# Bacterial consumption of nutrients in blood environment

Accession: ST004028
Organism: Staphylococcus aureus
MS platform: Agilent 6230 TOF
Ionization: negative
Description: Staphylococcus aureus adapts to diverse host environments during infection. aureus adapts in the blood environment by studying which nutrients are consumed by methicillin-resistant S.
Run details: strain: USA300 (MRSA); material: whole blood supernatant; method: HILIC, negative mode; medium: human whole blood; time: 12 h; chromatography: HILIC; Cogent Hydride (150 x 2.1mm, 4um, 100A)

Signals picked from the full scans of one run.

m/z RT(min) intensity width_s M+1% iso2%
177.946 17.84 6.0e3 94 - -
1021.619 17.86 1.1e4 14 - -
211.960 17.86 1.0e4 31 - -
258.921 17.86 9.4e3 52 - -
190.932 17.87 8.2e3 27 - -
448.860 17.87 6.8e3 207 - -
196.946 17.91 1.2e4 34 - -
308.926 17.91 9.3e3 6 - -
1038.003 17.91 8.3e3 21 - -
358.905 17.91 6.8e3 8 - -
193.939 17.94 1.6e4 144 - -
430.869 17.94 1.2e4 229 - -
231.954 17.94 6.3e3 24 - -
128.973 17.96 1.5e4 98 - -
90.132 17.96 1.5e4 4 - -
424.887 17.96 6.6e3 9 - -
111.870 17.99 1.2e4 12 - -
206.959 17.99 7.1e3 22 - -
358.909 18.01 7.1e3 15 - -
500.851 18.01 6.7e3 46 - -
470.866 18.02 7.2e3 32 - -
335.926 18.02 6.5e3 24 - -
336.922 18.02 6.1e3 8 - -
362.888 18.04 1.5e4 16 - -
196.947 18.04 1.2e4 17 - -
195.939 18.04 7.9e3 54 - -
434.871 18.06 6.2e3 41 - -
444.885 18.07 8.1e3 17 - -
360.890 18.07 7.1e3 58 - -
1038.016 18.11 8.8e3 9 - -
236.947 18.11 7.2e3 52 - -
221.956 18.11 7.0e3 81 - -
468.865 18.11 7.0e3 101 - -
354.921 18.12 9.3e3 50 - -
116.954 18.12 6.6e3 22 - -
424.893 18.12 6.2e3 18 - -
1021.635 18.14 1.2e4 19 - -
440.878 18.14 8.6e3 64 - -
222.951 18.14 6.1e3 10 - -
289.942 18.16 1.0e4 20 - -
